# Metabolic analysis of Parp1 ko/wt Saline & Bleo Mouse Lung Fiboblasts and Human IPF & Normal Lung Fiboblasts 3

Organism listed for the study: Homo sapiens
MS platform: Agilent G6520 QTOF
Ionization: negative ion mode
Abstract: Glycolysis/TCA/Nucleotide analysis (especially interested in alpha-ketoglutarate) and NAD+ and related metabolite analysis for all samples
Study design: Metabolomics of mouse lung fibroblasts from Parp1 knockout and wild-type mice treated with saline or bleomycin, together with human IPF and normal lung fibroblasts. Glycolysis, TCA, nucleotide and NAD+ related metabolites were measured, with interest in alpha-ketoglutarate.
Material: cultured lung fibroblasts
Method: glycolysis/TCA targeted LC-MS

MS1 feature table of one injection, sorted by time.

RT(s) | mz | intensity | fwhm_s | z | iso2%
777 | 132.902 | 5.5e2 | 11 | - | -
778 | 269.245 | 6.7e2 | 14 | - | -
779 | 223.021 | 9.5e2 | 6 | - | -
779 | 470.253 | 8.4e2 | 58 | - | -
779 | 305.020 | 8.3e2 | 18 | - | -
779 | 253.216 | 6.2e2 | 13 | - | -
780 | 270.939 | 6.1e2 | 33 | - | -
781 | 271.155 | 5.2e2 | 34 | - | -
782 | 208.071 | 7.7e2 | 58 | - | -
782 | 152.939 | 6.8e2 | 23 | - | -
782 | 487.285 | 5.7e2 | 31 | - | -
782 | 174.989 | 5.1e2 | 7 | - | -
783 | 271.087 | 5.0e2 | 17 | - | -
785 | 195.037 | 7.3e2 | 22 | - | -
787 | 299.003 | 1.0e3 | 67 | - | -
787 | 982.301 | 7.7e2 | 5 | - | -
788 | 192.068 | 5.6e2 | 44 | - | -
788 | 709.944 | 5.1e2 | 31 | - | -
791 | 197.808 | 8.9e2 | 8 | - | -
791 | 136.931 | 6.0e2 | 6 | - | -
792 | 235.178 | 7.9e2 | 93 | - | -
793 | 281.248 | 8.8e2 | 78 | - | -
793 | 129.088 | 7.1e2 | 6 | - | -
793 | 269.248 | 5.6e2 | 30 | - | -
793 | 661.366 | 4.9e2 | 50 | - | -
795 | 197.806 | 1.0e3 | 8 | - | -
795 | 1005.970 | 9.6e2 | 43 | - | -
795 | 223.023 | 7.8e2 | 16 | - | -
795 | 253.219 | 6.6e2 | 20 | - | -
795 | 173.954 | 5.7e2 | 19 | - | -
795 | 909.055 | 5.4e2 | 38 | - | -
796 | 299.007 | 8.0e2 | 11 | - | -
796 | 939.993 | 5.6e2 | 18 | - | -
796 | 330.922 | 5.2e2 | 10 | - | -
796 | 339.029 | 5.0e2 | 22 | - | -
796 | 187.098 | 4.9e2 | 16 | - | -
797 | 209.933 | 6.0e2 | 17 | - | -
799 | 195.037 | 9.0e2 | 17 | - | -
800 | 174.954 | 7.7e2 | 29 | - | -
801 | 281.249 | 9.2e2 | 26 | - | -
802 | 305.020 | 8.3e2 | 24 | - | -
804 | 325.017 | 8.3e2 | 27 | - | -
804 | 1063.020 | 6.4e2 | 115 | - | -
805 | 171.102 | 1.1e3 | 77 | - | -
805 | 258.917 | 7.7e2 | 8 | - | -
805 | 728.996 | 7.1e2 | 38 | - | -
805 | 152.938 | 5.5e2 | 5 | - | -
805 | 339.028 | 5.3e2 | 14 | - | -
806 | 388.130 | 5.3e2 | 35 | - | -
809 | 345.086 | 9.9e2 | 14 | - | -
809 | 121.032 | 8.2e2 | 30 | - | -
809 | 129.090 | 6.0e2 | 21 | - | -
810 | 299.003 | 9.1e2 | 28 | - | -
810 | 199.803 | 7.4e2 | 36 | - | -
810 | 281.246 | 6.9e2 | 10 | - | -
810 | 250.982 | 5.7e2 | 9 | - | -
810 | 417.074 | 5.2e2 | 29 | - | -
812 | 1008.002 | 6.6e2 | 15 | - | -
813 | 223.021 | 5.5e2 | 34 | - | -
814 | 158.081 | 4.9e2 | 23 | - | -
815 | 192.958 | 8.2e2 | 39 | - | -
815 | 487.284 | 6.7e2 | 12 | - | -
816 | 174.952 | 6.9e2 | 15 | - | -
816 | 255.822 | 6.4e2 | 17 | - | -
817 | 276.047 | 6.9e2 | 24 | - | -
817 | 330.918 | 6.8e2 | 41 | - | -
817 | 187.097 | 5.7e2 | 22 | - | -
818 | 693.969 | 6.1e2 | 95 | - | -
819 | 435.083 | 5.6e2 | 59 | - | -
819 | 330.914 | 5.3e2 | 12 | - | -
819 | 173.956 | 5.0e2 | 40 | - | -
820 | 513.288 | 5.0e2 | 10 | - | -
821 | 325.017 | 8.4e2 | 11 | - | -
821 | 257.816 | 5.7e2 | 5 | - | -
821 | 1080.007 | 5.4e2 | 18 | - | -
823 | 312.905 | 5.4e2 | 30 | - | -
825 | 250.036 | 5.6e2 | 7 | - | -
826 | 978.973 | 7.5e2 | 46 | - | -
827 | 161.841 | 5.1e2 | 22 | - | -
828 | 197.805 | 9.1e2 | 11 | - | -
829 | 193.053 | 9.6e2 | 19 | - | -
829 | 316.061 | 7.4e2 | 18 | - | -
829 | 142.018 | 6.5e2 | 9 | - | -
829 | 939.997 | 4.8e2 | 12 | - | -
830 | 299.004 | 7.5e2 | 11 | - | -
830 | 728.991 | 7.0e2 | 28 | - | -
830 | 152.935 | 5.2e2 | 19 | - | -
831 | 121.030 | 1.0e3 | 11 | - | -
831 | 270.939 | 7.2e2 | 14 | - | -
831 | 489.272 | 6.0e2 | 9 | - | -
831 | 187.096 | 5.5e2 | 14 | - | -
831 | 116.929 | 5.1e2 | 9 | - | -
832 | 269.244 | 8.0e2 | 20 | - | -
832 | 388.128 | 7.3e2 | 6 | - | -
832 | 271.157 | 6.3e2 | 49 | - | -
834 | 199.169 | 6.2e2 | 39 | - | -
835 | 1080.004 | 5.5e2 | 9 | - | -
836 | 325.018 | 1.1e3 | 18 | - | -
836 | 162.839 | 7.0e2 | 18 | - | -
837 | 129.092 | 8.1e2 | 28 | - | -
837 | 250.041 | 6.8e2 | 33 | - | -
838 | 1007.994 | 5.4e2 | 43 | - | -
841 | 136.932 | 7.1e2 | 58 | - | -
842 | 513.292 | 5.9e2 | 10 | - | -
843 | 281.246 | 7.7e2 | 14 | - | -
843 | 177.034 | 6.0e2 | 6 | - | -
844 | 162.838 | 7.4e2 | 33 | - | -
844 | 423.087 | 6.8e2 | 19 | - | -
844 | 288.907 | 6.5e2 | 30 | - | -
844 | 330.915 | 5.8e2 | 22 | - | -
845 | 160.841 | 6.9e2 | 79 | - | -
846 | 270.937 | 5.9e2 | 11 | - | -
847 | 1080.009 | 6.2e2 | 19 | - | -
848 | 135.894 | 8.0e2 | 34 | - | -
848 | 173.957 | 6.0e2 | 28 | - | -
851 | 142.020 | 6.5e2 | 23 | - | -
852 | 250.977 | 9.6e2 | 15 | - | -
852 | 983.584 | 5.2e2 | 8 | - | -
853 | 339.033 | 7.6e2 | 17 | - | -
853 | 276.049 | 6.1e2 | 29 | - | -
853 | 305.019 | 5.9e2 | 18 | - | -
853 | 223.020 | 5.7e2 | 19 | - | -
853 | 501.257 | 5.5e2 | 15 | - | -
854 | 1042.047 | 9.9e2 | 12 | - | -
854 | 423.092 | 7.3e2 | 78 | - | -
854 | 417.071 | 6.4e2 | 7 | - | -
854 | 327.015 | 5.5e2 | 19 | - | -
854 | 709.940 | 4.9e2 | 23 | - | -
855 | 388.126 | 5.6e2 | 7 | - | -
856 | 161.841 | 5.2e2 | 23 | - | -
858 | 281.250 | 1.0e3 | 11 | - | -
858 | 195.033 | 8.8e2 | 113 | - | -
858 | 1008.008 | 5.1e2 | 7 | - | -
859 | 417.078 | 6.4e2 | 7 | - | -
859 | 663.345 | 5.3e2 | 23 | - | -
860 | 250.981 | 9.7e2 | 20 | - | -
860 | 515.282 | 5.6e2 | 44 | - | -
861 | 271.153 | 6.3e2 | 19 | - | -
862 | 316.063 | 7.9e2 | 29 | - | -
862 | 250.038 | 7.5e2 | 18 | - | -
862 | 158.083 | 4.8e2 | 8 | - | -
863 | 129.092 | 6.3e2 | 22 | - | -
864 | 305.025 | 6.6e2 | 19 | - | -
864 | 199.171 | 5.0e2 | 14 | - | -
864 | 218.005 | 4.9e2 | 16 | - | -
865 | 160.839 | 5.7e2 | 18 | - | -
866 | 339.030 | 8.0e2 | 25 | - | -
866 | 235.181 | 5.9e2 | 20 | - | -
866 | 989.022 | 5.0e2 | 10 | - | -
866 | 728.994 | 4.9e2 | 18 | - | -
867 | 234.919 | 8.4e2 | 21 | - | -
867 | 513.295 | 7.4e2 | 79 | - | -
869 | 233.925 | 6.0e2 | 6 | - | -
870 | 118.969 | 6.3e2 | 12 | - | -
870 | 136.930 | 6.1e2 | 26 | - | -
871 | 253.221 | 7.3e2 | 7 | - | -
873 | 136.935 | 7.0e2 | 13 | - | -
874 | 121.030 | 1.0e3 | 42 | - | -
875 | 212.929 | 5.6e2 | 14 | - | -
876 | 728.992 | 5.8e2 | 5 | - | -
877 | 721.062 | 6.6e2 | 14 | - | -
878 | 284.265 | 1.1e3 | 7 | - | -
878 | 581.960 | 7.0e2 | 12 | - | -
879 | 577.026 | 7.5e2 | 8 | - | -
879 | 208.071 | 7.2e2 | 48 | - | -
879 | 489.282 | 6.9e2 | 15 | - | -
880 | 285.098 | 8.2e2 | 7 | - | -
881 | 663.349 | 5.1e2 | 43 | - | -
884 | 263.051 | 1.0e3 | 5 | - | -
884 | 884.006 | 5.1e2 | 42 | - | -
886 | 281.247 | 7.9e2 | 48 | - | -
886 | 235.177 | 7.8e2 | 12 | - | -
886 | 192.956 | 5.3e2 | 37 | - | -
887 | 255.822 | 5.5e2 | 17 | - | -
887 | 347.089 | 4.8e2 | 8 | - | -
888 | 212.928 | 7.7e2 | 34 | - | -
888 | 129.090 | 5.3e2 | 38 | - | -
889 | 327.021 | 7.0e2 | 17 | - | -
889 | 257.820 | 5.5e2 | 19 | - | -
889 | 176.981 | 5.5e2 | 11 | - | -
890 | 195.031 | 7.2e2 | 8 | - | -
890 | 327.013 | 6.0e2 | 48 | - | -
890 | 1007.990 | 5.8e2 | 13 | - | -
890 | 118.968 | 4.9e2 | 9 | - | -
890 | 142.019 | 4.9e2 | 34 | - | -
892 | 285.098 | 1.1e3 | 16 | - | -
892 | 253.214 | 5.1e2 | 6 | - | -
893 | 339.034 | 6.5e2 | 6 | - | -
894 | 388.131 | 4.8e2 | 8 | - | -
895 | 187.099 | 4.9e2 | 8 | - | -
896 | 292.888 | 7.7e2 | 14 | - | -
896 | 199.169 | 5.7e2 | 24 | - | -
896 | 488.279 | 4.9e2 | 21 | - | -
897 | 271.152 | 5.1e2 | 11 | - | -
897 | 329.095 | 4.9e2 | 7 | - | -
898 | 284.265 | 1.1e3 | 29 | - | -
899 | 661.370 | 6.4e2 | 21 | - | -
899 | 341.026 | 4.8e2 | 22 | - | -
900 | 233.924 | 1.0e3 | 6 | - | -
900 | 192.955 | 5.2e2 | 9 | - | -
901 | 121.029 | 9.0e2 | 11 | - | -
901 | 292.892 | 7.0e2 | 19 | - | -
901 | 299.005 | 6.6e2 | 50 | - | -
901 | 276.047 | 5.8e2 | 23 | - | -
901 | 423.095 | 5.7e2 | 11 | - | -
901 | 199.165 | 5.7e2 | 5 | - | -
902 | 472.247 | 7.3e2 | 25 | - | -
902 | 187.095 | 5.0e2 | 8 | - | -
903 | 130.085 | 7.8e2 | 22 | - | -
903 | 250.039 | 5.3e2 | 20 | - | -
904 | 345.087 | 9.2e2 | 52 | - | -
904 | 193.055 | 8.8e2 | 35 | - | -
904 | 364.889 | 6.5e2 | 13 | - | -
905 | 272.880 | 6.7e2 | 7 | - | -
906 | 581.956 | 9.2e2 | 31 | - | -
906 | 305.022 | 6.3e2 | 21 | - | -
908 | 193.050 | 8.6e2 | 16 | - | -
908 | 270.936 | 6.2e2 | 28 | - | -
909 | 311.170 | 5.0e2 | 7 | - | -
910 | 287.909 | 6.5e2 | 38 | - | -
910 | 909.055 | 6.2e2 | 125 | - | -
910 | 253.216 | 5.9e2 | 37 | - | -
910 | 235.179 | 5.4e2 | 13 | - | -
910 | 983.283 | 4.9e2 | 7 | - | -
911 | 939.997 | 5.4e2 | 13 | - | -
912 | 269.245 | 5.2e2 | 21 | - | -
913 | 121.032 | 8.1e2 | 11 | - | -
913 | 174.986 | 6.4e2 | 7 | - | -
913 | 316.063 | 5.5e2 | 35 | - | -
914 | 330.919 | 8.2e2 | 58 | - | -
914 | 388.131 | 5.5e2 | 25 | - | -
915 | 160.838 | 7.8e2 | 6 | - | -
915 | 195.904 | 5.0e2 | 8 | - | -
916 | 209.934 | 1.0e3 | 52 | - | -
916 | 160.841 | 7.8e2 | 64 | - | -
916 | 635.352 | 7.5e2 | 76 | - | -
916 | 211.930 | 5.6e2 | 29 | - | -
916 | 316.069 | 5.5e2 | 7 | - | -
917 | 1005.969 | 9.5e2 | 131 | 1 | -
918 | 248.043 | 1.1e3 | 46 | - | -
918 | 135.895 | 6.5e2 | 23 | - | -
918 | 223.018 | 5.7e2 | 9 | - | -
918 | 235.180 | 5.1e2 | 12 | - | -
919 | 1063.020 | 6.6e2 | 64 | - | -
919 | 212.929 | 6.5e2 | 17 | - | -
919 | 882.022 | 5.9e2 | 214 | - | -
920 | 121.029 | 1.0e3 | 7 | - | -
920 | 728.996 | 4.9e2 | 40 | - | -
921 | 171.137 | 9.7e2 | 19 | - | -
921 | 470.254 | 9.7e2 | 103 | - | -
921 | 227.198 | 8.5e2 | 8 | - | -
921 | 423.087 | 6.0e2 | 39 | - | -
921 | 255.822 | 5.2e2 | 20 | - | -
922 | 173.957 | 8.3e2 | 49 | - | -
922 | 327.017 | 7.1e2 | 30 | - | -
922 | 192.960 | 6.2e2 | 7 | - | -
922 | 196.904 | 5.0e2 | 7 | - | -
923 | 470.259 | 5.9e2 | 19 | - | -
924 | 982.275 | 8.4e2 | 8 | - | -
924 | 257.821 | 5.5e2 | 19 | - | -
925 | 195.811 | 8.3e2 | 12 | - | -
925 | 187.096 | 4.9e2 | 10 | - | -
926 | 176.043 | 7.5e2 | 16 | - | -
926 | 488.279 | 5.7e2 | 40 | - | -
927 | 1080.008 | 6.9e2 | 84 | - | -
927 | 332.918 | 5.2e2 | 12 | - | -
928 | 489.276 | 9.2e2 | 87 | - | -
928 | 162.838 | 8.9e2 | 22 | - | -
928 | 581.957 | 6.5e2 | 20 | - | -
928 | 287.912 | 6.3e2 | 32 | - | -
928 | 417.069 | 5.8e2 | 20 | - | -
929 | 314.906 | 5.4e2 | 11 | - | -
930 | 195.809 | 1.1e3 | 62 | - | -
931 | 339.035 | 7.7e2 | 17 | - | -
931 | 257.817 | 5.0e2 | 11 | - | -
932 | 336.899 | 8.3e2 | 20 | - | -
932 | 250.978 | 7.5e2 | 9 | - | -
932 | 199.806 | 6.3e2 | 25 | - | -
932 | 339.030 | 6.3e2 | 17 | - | -
933 | 223.023 | 6.1e2 | 10 | - | -
933 | 271.156 | 5.8e2 | 10 | - | -
933 | 316.061 | 4.8e2 | 12 | - | -
934 | 444.236 | 5.8e2 | 56 | - | -
935 | 250.982 | 9.4e2 | 11 | - | -
935 | 503.274 | 7.0e2 | 25 | - | -
935 | 192.956 | 6.7e2 | 20 | - | -
935 | 257.923 | 6.4e2 | 9 | - | -
936 | 129.088 | 6.0e2 | 7 | - | -
937 | 193.052 | 9.3e2 | 25 | - | -
937 | 299.001 | 5.4e2 | 9 | - | -
937 | 981.788 | 5.1e2 | 8 | - | -
937 | 196.901 | 4.9e2 | 19 | - | -
940 | 983.276 | 6.8e2 | 11 | - | -
940 | 503.266 | 6.4e2 | 7 | - | -
940 | 208.070 | 6.1e2 | 17 | - | -
940 | 223.018 | 5.8e2 | 28 | - | -
940 | 989.008 | 5.7e2 | 20 | - | -
940 | 1034.988 | 5.6e2 | 75 | - | -
940 | 709.940 | 5.5e2 | 55 | - | -
940 | 867.996 | 5.2e2 | 12 | - | -
940 | 423.091 | 5.0e2 | 9 | - | -
941 | 433.291 | 5.4e2 | 79 | - | -
941 | 159.843 | 4.9e2 | 28 | - | -
942 | 263.052 | 8.9e2 | 54 | - | -
943 | 116.928 | 5.3e2 | 35 | - | -
943 | 157.084 | 5.2e2 | 21 | - | -
944 | 292.892 | 9.1e2 | 19 | - | -
944 | 310.902 | 8.0e2 | 47 | - | -
945 | 270.938 | 1.0e3 | 54 | - | -
946 | 1176.238 | 7.7e2 | 9 | - | -
946 | 193.055 | 7.6e2 | 9 | - | -
946 | 281.246 | 7.1e2 | 19 | - | -
946 | 299.008 | 6.6e2 | 5 | - | -
946 | 305.022 | 6.5e2 | 21 | - | -
946 | 257.816 | 5.7e2 | 15 | - | -
946 | 940.002 | 5.3e2 | 47 | - | -
946 | 728.997 | 5.0e2 | 27 | - | -
947 | 121.031 | 8.5e2 | 15 | - | -
947 | 187.096 | 5.3e2 | 15 | - | -
947 | 327.016 | 5.3e2 | 14 | - | -
947 | 255.820 | 5.2e2 | 10 | - | -
948 | 287.909 | 9.1e2 | 45 | - | -
948 | 581.950 | 5.2e2 | 12 | - | -
949 | 176.043 | 6.9e2 | 5 | - | -
949 | 488.281 | 4.9e2 | 26 | - | -
950 | 366.886 | 7.6e2 | 18 | - | -
950 | 211.932 | 7.5e2 | 13 | - | -
950 | 332.914 | 6.7e2 | 18 | - | -
950 | 311.167 | 5.5e2 | 10 | - | -
953 | 173.957 | 7.4e2 | 31 | - | -
953 | 1063.022 | 6.7e2 | 40 | - | -
953 | 196.903 | 6.1e2 | 46 | - | -
954 | 314.903 | 5.4e2 | 23 | - | -
954 | 187.095 | 5.1e2 | 7 | - | -
955 | 1007.997 | 6.6e2 | 68 | - | -
955 | 305.019 | 5.5e2 | 9 | - | -
955 | 161.840 | 5.0e2 | 28 | - | -
956 | 263.054 | 7.8e2 | 10 | - | -
956 | 978.972 | 6.0e2 | 42 | - | -
957 | 208.073 | 9.8e2 | 10 | - | -
957 | 274.046 | 9.2e2 | 11 | - | -
957 | 281.246 | 9.0e2 | 52 | - | -
957 | 339.032 | 8.8e2 | 29 | - | -
957 | 909.051 | 5.2e2 | 16 | - | -
958 | 336.902 | 8.5e2 | 11 | - | -
958 | 327.012 | 6.1e2 | 11 | - | -
958 | 159.843 | 6.0e2 | 19 | - | -
959 | 195.031 | 9.4e2 | 56 | - | -
959 | 174.986 | 6.2e2 | 20 | - | -
960 | 311.168 | 5.9e2 | 33 | - | -
960 | 501.255 | 5.3e2 | 10 | - | -
960 | 199.804 | 5.3e2 | 20 | - | -
960 | 250.039 | 4.9e2 | 33 | - | -
961 | 292.890 | 9.8e2 | 61 | - | -
961 | 211.930 | 5.9e2 | 37 | - | -
962 | 199.165 | 5.5e2 | 18 | - | -
962 | 982.501 | 5.3e2 | 8 | - | -
963 | 143.106 | 1.1e3 | 72 | - | -
963 | 208.067 | 6.8e2 | 14 | - | -
964 | 257.822 | 5.8e2 | 7 | - | -
965 | 332.917 | 5.6e2 | 21 | - | -
966 | 366.882 | 5.4e2 | 26 | - | -
966 | 538.962 | 5.0e2 | 9 | - | -
967 | 171.136 | 1.0e3 | 73 | - | -
967 | 227.200 | 1.0e3 | 64 | - | -
967 | 967.995 | 9.6e2 | 24 | - | -
967 | 121.030 | 8.7e2 | 66 | - | -
967 | 305.022 | 5.7e2 | 12 | - | -
969 | 312.904 | 9.8e2 | 5 | - | -
969 | 284.269 | 9.2e2 | 12 | - | -
969 | 693.967 | 5.8e2 | 25 | - | -
969 | 157.085 | 4.8e2 | 7 | - | -
970 | 208.071 | 6.8e2 | 9 | - | -
970 | 661.370 | 6.2e2 | 49 | - | -
971 | 250.978 | 7.0e2 | 12 | - | -
972 | 447.259 | 1.1e3 | 12 | - | -
972 | 497.288 | 7.5e2 | 12 | - | -
972 | 257.819 | 5.6e2 | 11 | - | -
972 | 257.927 | 4.9e2 | 4 | - | -
973 | 269.246 | 5.8e2 | 16 | - | -
974 | 274.050 | 8.9e2 | 24 | - | -
974 | 287.908 | 8.2e2 | 10 | - | -
974 | 470.254 | 7.4e2 | 46 | - | -
974 | 271.157 | 5.3e2 | 29 | - | -
975 | 489.283 | 7.0e2 | 9 | - | -
975 | 132.996 | 6.4e2 | 31 | - | -
975 | 423.085 | 5.4e2 | 13 | - | -
976 | 1005.961 | 8.3e2 | 6 | - | -
976 | 709.937 | 6.0e2 | 7 | - | -
976 | 884.002 | 5.4e2 | 8 | - | -
976 | 488.961 | 5.0e2 | 11 | - | -
977 | 314.903 | 6.7e2 | 7 | - | -
977 | 257.923 | 5.4e2 | 10 | - | -
978 | 307.080 | 5.9e2 | 7 | - | -
979 | 195.905 | 7.0e2 | 44 | - | -
979 | 327.015 | 5.9e2 | 31 | - | -
980 | 379.216 | 8.3e2 | 9 | - | -
980 | 161.840 | 5.1e2 | 17 | - | -
981 | 241.214 | 9.2e2 | 7 | - | -
981 | 253.215 | 6.0e2 | 24 | - | -
